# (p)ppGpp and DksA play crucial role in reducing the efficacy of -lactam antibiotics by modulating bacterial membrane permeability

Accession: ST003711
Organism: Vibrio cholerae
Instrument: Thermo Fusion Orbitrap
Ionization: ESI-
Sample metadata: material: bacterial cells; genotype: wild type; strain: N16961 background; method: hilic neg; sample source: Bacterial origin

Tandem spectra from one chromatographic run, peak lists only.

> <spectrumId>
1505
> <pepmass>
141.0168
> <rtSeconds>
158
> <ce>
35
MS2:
59.0135;999

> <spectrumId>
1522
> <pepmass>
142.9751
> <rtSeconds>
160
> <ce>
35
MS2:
59.0135;999

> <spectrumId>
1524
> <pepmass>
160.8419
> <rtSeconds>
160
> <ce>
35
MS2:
59.0134;281
63.0366;125
100.8750;133
124.8967;107
135.9732;118
160.8417;999

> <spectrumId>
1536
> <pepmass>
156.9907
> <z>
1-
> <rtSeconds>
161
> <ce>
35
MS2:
59.0135;999

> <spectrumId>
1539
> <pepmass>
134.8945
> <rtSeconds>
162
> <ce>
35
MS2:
65.0142;241
66.0094;89
92.0251;999
99.9254;71
134.8942;182

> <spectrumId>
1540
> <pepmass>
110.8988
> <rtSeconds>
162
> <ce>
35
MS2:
55.3846;824
55.3991;843
58.7653;976
61.2970;998
72.9367;852
82.7754;979
88.3615;922
89.6321;999
110.8987;895

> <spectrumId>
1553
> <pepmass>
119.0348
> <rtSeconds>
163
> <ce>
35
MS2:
59.0135;999

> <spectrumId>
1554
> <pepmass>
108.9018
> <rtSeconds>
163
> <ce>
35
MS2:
57.5135;915
68.0297;999
82.7970;812

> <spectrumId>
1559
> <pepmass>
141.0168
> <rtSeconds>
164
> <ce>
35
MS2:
59.0135;999

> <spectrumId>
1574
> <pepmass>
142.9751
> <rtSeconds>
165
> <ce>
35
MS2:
59.0135;999

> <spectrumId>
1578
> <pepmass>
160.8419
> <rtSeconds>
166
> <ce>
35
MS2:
59.0134;354
63.0501;170
66.0205;171
87.0081;394
104.0765;147
116.9277;261
160.8413;999

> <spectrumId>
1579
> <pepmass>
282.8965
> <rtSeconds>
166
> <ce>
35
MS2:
61.9880;365
75.9079;210
88.0327;235
90.0661;214
108.9014;320
110.8987;428
135.0306;999
205.9910;200
217.2707;215

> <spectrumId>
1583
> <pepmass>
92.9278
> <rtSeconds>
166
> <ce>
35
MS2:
59.0133;999
64.0062;579
65.0141;746

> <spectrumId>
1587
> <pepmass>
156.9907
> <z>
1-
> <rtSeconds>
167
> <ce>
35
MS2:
59.0135;999

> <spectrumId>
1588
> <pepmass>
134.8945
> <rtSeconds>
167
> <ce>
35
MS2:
65.0142;258
66.0094;85
92.0250;999
99.9254;168
134.8942;440

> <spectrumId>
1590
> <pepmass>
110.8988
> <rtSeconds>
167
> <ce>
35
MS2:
59.0139;999
88.9978;906
95.0834;968
110.8983;996

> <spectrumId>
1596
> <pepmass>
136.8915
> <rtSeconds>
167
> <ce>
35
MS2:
61.9879;70
87.9199;64
93.0284;81
93.0342;97
99.9252;203
136.8913;999

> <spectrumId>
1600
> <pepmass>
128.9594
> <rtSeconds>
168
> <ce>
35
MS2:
52.4466;972
57.5967;856
64.6952;945
72.4789;824
95.3858;872
96.2829;891
107.2358;804
112.4967;999

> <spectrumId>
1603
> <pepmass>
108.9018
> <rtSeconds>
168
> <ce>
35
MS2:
53.9578;850
57.4101;859
63.5457;871
70.5668;838
70.9746;999

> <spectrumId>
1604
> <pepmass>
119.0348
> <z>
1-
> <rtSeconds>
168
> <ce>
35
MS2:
59.0135;999

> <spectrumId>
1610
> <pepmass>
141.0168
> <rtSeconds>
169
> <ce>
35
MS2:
59.0135;999

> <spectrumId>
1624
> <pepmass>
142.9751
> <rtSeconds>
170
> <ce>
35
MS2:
59.0135;999

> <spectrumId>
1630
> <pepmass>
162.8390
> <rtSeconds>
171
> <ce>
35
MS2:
61.9880;422
89.0239;305
98.9051;190
106.1358;218
162.8386;999

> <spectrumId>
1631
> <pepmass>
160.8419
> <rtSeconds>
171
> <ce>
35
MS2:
51.0626;235
59.0134;440
71.0133;220
74.0232;199
78.0637;192
83.0097;239
87.0083;597
121.8923;251
157.1734;235
160.8416;999

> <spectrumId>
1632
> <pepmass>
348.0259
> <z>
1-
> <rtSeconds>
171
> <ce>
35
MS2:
89.0240;505
202.0711;44
274.0930;999
275.0957;48

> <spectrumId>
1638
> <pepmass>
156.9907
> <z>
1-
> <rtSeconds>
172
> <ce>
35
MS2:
59.0135;999

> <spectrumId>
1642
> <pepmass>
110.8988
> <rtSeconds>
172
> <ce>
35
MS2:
55.1649;857
60.1728;889
64.1885;999
70.9244;992
87.6142;894

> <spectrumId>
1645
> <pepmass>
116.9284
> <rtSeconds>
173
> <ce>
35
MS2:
59.0134;256
73.0289;247
75.0082;72
99.9254;999
116.9282;707

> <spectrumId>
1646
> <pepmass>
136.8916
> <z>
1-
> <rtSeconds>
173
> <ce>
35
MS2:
61.9880;143
93.0340;248
93.9335;68
99.9252;315
136.8914;999

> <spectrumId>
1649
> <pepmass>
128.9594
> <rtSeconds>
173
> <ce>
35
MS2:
62.6954;918
67.3497;920
68.0517;887
73.5744;828
76.9703;934
110.3914;976
120.8781;994
125.7527;999

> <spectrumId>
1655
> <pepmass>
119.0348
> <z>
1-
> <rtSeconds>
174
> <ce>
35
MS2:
59.0135;999

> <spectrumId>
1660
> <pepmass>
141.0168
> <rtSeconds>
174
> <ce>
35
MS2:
59.0135;999

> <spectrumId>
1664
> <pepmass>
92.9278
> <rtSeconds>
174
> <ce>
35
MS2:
74.7739;999
74.8108;851
76.9420;951

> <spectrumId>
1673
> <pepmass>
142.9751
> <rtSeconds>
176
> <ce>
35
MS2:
59.0135;999

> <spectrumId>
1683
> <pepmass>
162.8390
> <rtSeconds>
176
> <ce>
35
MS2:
51.8532;348
55.4489;332
56.7691;341
61.9879;872
62.5362;315
63.1532;303
69.1178;314
69.8626;303
75.6376;337
81.4354;377
81.7357;385
146.2201;301
146.2693;308
150.5658;300
156.0007;340
162.8386;999

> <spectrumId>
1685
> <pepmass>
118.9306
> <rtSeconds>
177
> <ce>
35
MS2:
59.0135;999

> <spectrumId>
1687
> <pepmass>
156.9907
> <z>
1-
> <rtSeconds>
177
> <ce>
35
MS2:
59.0135;999

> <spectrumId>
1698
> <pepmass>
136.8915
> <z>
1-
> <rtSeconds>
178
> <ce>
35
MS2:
66.0344;124
93.0454;999
99.9255;193
136.8913;454

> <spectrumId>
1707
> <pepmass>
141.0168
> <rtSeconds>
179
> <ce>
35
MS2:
59.0135;999

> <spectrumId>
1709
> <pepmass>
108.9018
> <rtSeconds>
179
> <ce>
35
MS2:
58.4803;909
72.1161;944
79.2918;872
80.3195;937
97.0010;965
103.4548;999

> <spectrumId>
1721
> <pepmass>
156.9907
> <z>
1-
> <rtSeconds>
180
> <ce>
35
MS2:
59.0135;999

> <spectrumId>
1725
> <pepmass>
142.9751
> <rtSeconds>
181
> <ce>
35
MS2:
59.0135;999

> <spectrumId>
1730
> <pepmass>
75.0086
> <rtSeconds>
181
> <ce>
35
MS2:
69.9340;163
75.0085;999

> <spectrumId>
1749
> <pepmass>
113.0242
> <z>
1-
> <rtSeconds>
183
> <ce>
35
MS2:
68.9952;999
69.0341;395
86.9729;222
101.0379;227

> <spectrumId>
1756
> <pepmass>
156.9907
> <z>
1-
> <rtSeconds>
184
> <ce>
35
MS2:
59.0135;999

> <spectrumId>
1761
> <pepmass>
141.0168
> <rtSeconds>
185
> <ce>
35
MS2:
59.0135;999

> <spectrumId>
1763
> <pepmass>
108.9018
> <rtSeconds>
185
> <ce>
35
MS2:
73.0740;999
74.6336;889
78.2035;955
83.8934;997

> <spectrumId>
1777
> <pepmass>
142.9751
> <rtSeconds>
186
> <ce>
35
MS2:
59.0135;999

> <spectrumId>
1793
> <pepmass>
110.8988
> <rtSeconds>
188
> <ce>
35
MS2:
50.9358;66
67.0298;999
68.0330;109
82.9143;67

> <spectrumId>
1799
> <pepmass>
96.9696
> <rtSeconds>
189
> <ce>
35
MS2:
60.9928;999
61.9765;152
65.9888;165
93.9996;133

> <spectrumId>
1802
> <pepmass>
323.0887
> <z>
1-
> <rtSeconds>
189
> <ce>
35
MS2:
65.0433;373
71.9867;360
88.0398;999
251.1036;917
279.1354;351
305.1521;349

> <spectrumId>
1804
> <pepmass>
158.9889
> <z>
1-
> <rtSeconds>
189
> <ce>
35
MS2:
59.0135;999
61.0176;71

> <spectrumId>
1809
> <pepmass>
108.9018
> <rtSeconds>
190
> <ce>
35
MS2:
50.0179;965
51.9136;889
60.5463;943
65.2133;861
65.6528;997
96.6251;999

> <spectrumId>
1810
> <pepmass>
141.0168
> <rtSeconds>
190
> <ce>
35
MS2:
59.0135;999

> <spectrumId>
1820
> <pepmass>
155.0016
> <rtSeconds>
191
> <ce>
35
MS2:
59.0135;999
111.0196;134

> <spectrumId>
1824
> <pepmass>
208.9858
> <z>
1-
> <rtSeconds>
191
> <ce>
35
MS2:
61.9878;567
99.0446;999
100.0039;327
108.0185;299
111.0480;386
111.9598;380
127.0398;452
160.9697;386
200.9233;322

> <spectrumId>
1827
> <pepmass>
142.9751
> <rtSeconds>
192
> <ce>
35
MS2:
59.0135;999

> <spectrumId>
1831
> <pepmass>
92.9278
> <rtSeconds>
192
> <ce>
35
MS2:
59.0134;418
59.9172;454
65.0141;999
76.0300;359

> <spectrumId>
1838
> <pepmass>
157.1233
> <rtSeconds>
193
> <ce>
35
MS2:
59.0135;999

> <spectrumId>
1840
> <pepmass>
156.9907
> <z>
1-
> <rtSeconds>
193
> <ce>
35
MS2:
59.0135;999
